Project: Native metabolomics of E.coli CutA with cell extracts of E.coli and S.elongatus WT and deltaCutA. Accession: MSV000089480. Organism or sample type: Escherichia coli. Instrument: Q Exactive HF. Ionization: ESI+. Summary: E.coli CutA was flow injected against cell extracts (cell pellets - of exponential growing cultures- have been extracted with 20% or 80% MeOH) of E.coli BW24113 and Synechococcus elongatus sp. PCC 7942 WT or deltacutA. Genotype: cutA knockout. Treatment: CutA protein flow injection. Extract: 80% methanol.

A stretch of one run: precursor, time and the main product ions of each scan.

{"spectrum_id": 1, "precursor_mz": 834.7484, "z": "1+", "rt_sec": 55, "mass": [106.9512, 122.9249, 174.9387, 190.9123, 206.8860, 242.9253, 258.8996, 274.8733], "abundance": [95, 999, 64, 201, 67, 154, 388, 200]}

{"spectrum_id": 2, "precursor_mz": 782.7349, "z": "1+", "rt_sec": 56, "mass": [106.9507, 122.9249, 190.9122, 206.8863, 258.8994, 274.8735], "abundance": [43, 999, 186, 100, 242, 244]}

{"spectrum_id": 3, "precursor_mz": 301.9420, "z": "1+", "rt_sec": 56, "mass": [117.0472, 122.9250, 149.9930, 165.9670, 201.9585, 233.9363, 233.9820], "abundance": [45, 47, 330, 999, 40, 93, 42]}

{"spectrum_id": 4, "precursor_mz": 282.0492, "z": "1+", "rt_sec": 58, "mass": [73.0475, 91.0579, 92.0566, 102.0554, 125.0267, 164.9298, 166.0687, 224.2840, 225.0450, 226.0416, 266.0222, 266.9984, 267.9998, 282.0520], "abundance": [276, 466, 49, 71, 49, 95, 68, 94, 50, 50, 130, 73, 999, 303]}

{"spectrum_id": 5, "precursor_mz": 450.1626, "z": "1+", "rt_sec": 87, "mass": [61.7594, 120.0810, 153.0409, 154.6601, 222.5524, 266.5414], "abundance": [48, 115, 999, 50, 170, 56]}

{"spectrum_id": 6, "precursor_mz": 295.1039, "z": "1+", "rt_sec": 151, "mass": [73.0229, 73.0476, 77.0610, 91.0579, 111.9565, 160.1589, 225.0430, 267.0001, 281.0527, 283.0308], "abundance": [41, 209, 41, 306, 42, 41, 143, 334, 177, 999]}

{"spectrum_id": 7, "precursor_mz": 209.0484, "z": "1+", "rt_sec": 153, "mass": [69.9517, 92.8671, 123.0234, 135.0238, 203.9388], "abundance": [115, 124, 133, 160, 999]}

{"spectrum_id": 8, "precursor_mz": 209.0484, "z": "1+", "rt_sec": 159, "mass": [135.0235, 185.9281, 203.9386], "abundance": [213, 242, 999]}

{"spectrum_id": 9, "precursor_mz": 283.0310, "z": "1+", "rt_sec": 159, "mass": [73.0474, 75.0443, 91.0581, 93.0544, 114.0743, 171.9086, 266.9982, 268.9730, 269.0027, 272.0984, 278.8103], "abundance": [195, 72, 291, 54, 52, 55, 99, 999, 253, 51, 53]}

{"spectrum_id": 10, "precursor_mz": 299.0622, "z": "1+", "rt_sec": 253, "mass": [91.0580, 105.0967, 220.2455, 268.9948, 283.0300, 285.0303, 299.0622], "abundance": [63, 30, 137, 55, 190, 93, 999]}

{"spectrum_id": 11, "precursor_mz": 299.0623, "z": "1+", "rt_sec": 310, "mass": [81.9645, 89.9522, 91.0581, 121.9488, 204.9966, 220.2298, 266.9978, 281.0497, 283.0315, 285.0288, 299.0620], "abundance": [40, 36, 66, 41, 50, 157, 62, 50, 233, 88, 999]}

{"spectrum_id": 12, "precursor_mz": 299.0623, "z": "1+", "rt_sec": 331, "mass": [67.9347, 91.0588, 110.9152, 210.0358, 220.2204, 236.0587, 238.0736, 239.0567, 261.0814, 281.0511, 281.0795, 283.0314, 285.0295, 299.0619], "abundance": [55, 50, 48, 49, 210, 40, 41, 89, 43, 86, 626, 290, 66, 999]}

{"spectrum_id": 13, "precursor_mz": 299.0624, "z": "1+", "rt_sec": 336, "mass": [112.9664, 213.1729, 220.2261, 238.0705, 274.8836, 281.0790, 283.0306, 285.0287, 299.0622], "abundance": [50, 47, 231, 60, 52, 173, 200, 91, 999]}

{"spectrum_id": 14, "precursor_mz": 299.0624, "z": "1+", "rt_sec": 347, "mass": [91.0582, 220.2167, 268.9995, 283.0308, 285.0275, 299.0622], "abundance": [88, 187, 54, 219, 154, 999]}

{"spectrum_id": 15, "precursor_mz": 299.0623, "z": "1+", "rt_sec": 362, "mass": [91.0578, 153.0090, 167.0677, 179.7849, 220.2228, 221.8183, 270.1484, 281.0504, 283.0305, 285.0272, 299.0620], "abundance": [47, 43, 42, 47, 191, 43, 53, 93, 213, 50, 999]}

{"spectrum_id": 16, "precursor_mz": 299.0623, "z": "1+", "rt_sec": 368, "mass": [83.9682, 91.0576, 122.9470, 172.2242, 220.2095, 220.2357, 266.9987, 283.0303, 299.0622], "abundance": [55, 72, 55, 52, 130, 166, 78, 234, 999]}

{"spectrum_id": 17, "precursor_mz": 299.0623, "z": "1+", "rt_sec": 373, "mass": [220.2131, 220.2379, 283.0302, 285.0286, 299.0621], "abundance": [157, 76, 229, 114, 999]}

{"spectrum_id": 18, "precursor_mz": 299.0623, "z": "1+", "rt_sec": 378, "mass": [143.1863, 220.2289, 283.0303, 285.0285, 299.0619], "abundance": [53, 202, 209, 58, 999]}

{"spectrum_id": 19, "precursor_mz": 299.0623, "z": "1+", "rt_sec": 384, "mass": [91.0581, 220.2370, 266.9980, 283.0298, 285.0274, 299.0624], "abundance": [71, 101, 76, 251, 94, 999]}

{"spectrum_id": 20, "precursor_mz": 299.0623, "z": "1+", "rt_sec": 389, "mass": [54.0452, 86.0083, 88.1250, 89.9383, 220.2364, 266.9982, 281.0517, 283.0290, 285.0288, 299.0621], "abundance": [39, 46, 42, 45, 124, 74, 64, 223, 61, 999]}

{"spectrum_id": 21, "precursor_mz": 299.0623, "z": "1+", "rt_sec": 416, "mass": [53.9974, 56.9246, 91.0575, 112.1034, 220.2182, 220.2442, 283.0308, 285.0304, 299.0621], "abundance": [58, 55, 76, 66, 199, 120, 168, 124, 999]}

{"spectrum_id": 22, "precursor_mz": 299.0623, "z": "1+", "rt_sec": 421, "mass": [57.0706, 267.0001, 271.1186, 283.0299, 285.0286, 299.0622], "abundance": [59, 62, 62, 241, 122, 999]}

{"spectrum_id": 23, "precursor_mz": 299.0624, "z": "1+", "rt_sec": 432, "mass": [181.2201, 281.0516, 283.0301, 299.0621], "abundance": [58, 84, 154, 999]}

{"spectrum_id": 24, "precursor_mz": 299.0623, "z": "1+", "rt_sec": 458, "mass": [68.0085, 220.2212, 256.0077, 283.0308, 285.0299, 299.0619], "abundance": [57, 230, 65, 210, 92, 999]}

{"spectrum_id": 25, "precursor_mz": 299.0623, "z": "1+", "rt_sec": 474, "mass": [57.0707, 220.2319, 283.0298, 299.0621], "abundance": [75, 261, 162, 999]}

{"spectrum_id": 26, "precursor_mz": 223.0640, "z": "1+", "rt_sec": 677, "mass": [51.9444, 73.0476, 75.9117, 91.0582, 105.0338, 117.0701, 139.9217, 145.0652, 205.1021, 207.0331, 209.0108, 223.0631], "abundance": [81, 118, 86, 197, 212, 236, 87, 999, 141, 113, 91, 551]}

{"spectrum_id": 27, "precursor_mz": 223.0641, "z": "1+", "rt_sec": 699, "mass": [57.0707, 81.9637, 91.0580, 119.0463, 168.9054, 217.7890, 223.0637], "abundance": [161, 112, 272, 126, 118, 999, 346]}

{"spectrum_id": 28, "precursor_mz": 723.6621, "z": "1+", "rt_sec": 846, "mass": [58.0659, 60.0816, 100.1119, 144.1019, 162.1126, 256.2629, 303.3185, 306.3180, 380.3481, 562.5555, 602.5858, 618.5804, 679.6737, 723.6613], "abundance": [114, 86, 111, 179, 195, 85, 85, 130, 97, 108, 94, 204, 111, 999]}

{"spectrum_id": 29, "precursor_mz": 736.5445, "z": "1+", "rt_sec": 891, "mass": [57.0707, 74.0972, 145.8770, 186.1385, 224.9954, 225.0173, 384.0022, 415.3696, 439.2029, 495.2633], "abundance": [131, 999, 52, 53, 60, 57, 49, 47, 78, 113]}

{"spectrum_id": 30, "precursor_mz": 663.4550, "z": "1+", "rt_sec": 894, "mass": [55.0280, 57.0707, 78.0299, 224.7461, 224.7675, 275.1092, 327.0776, 383.1406, 439.2036, 495.2668, 551.3304], "abundance": [44, 229, 44, 71, 57, 48, 366, 452, 562, 999, 287]}
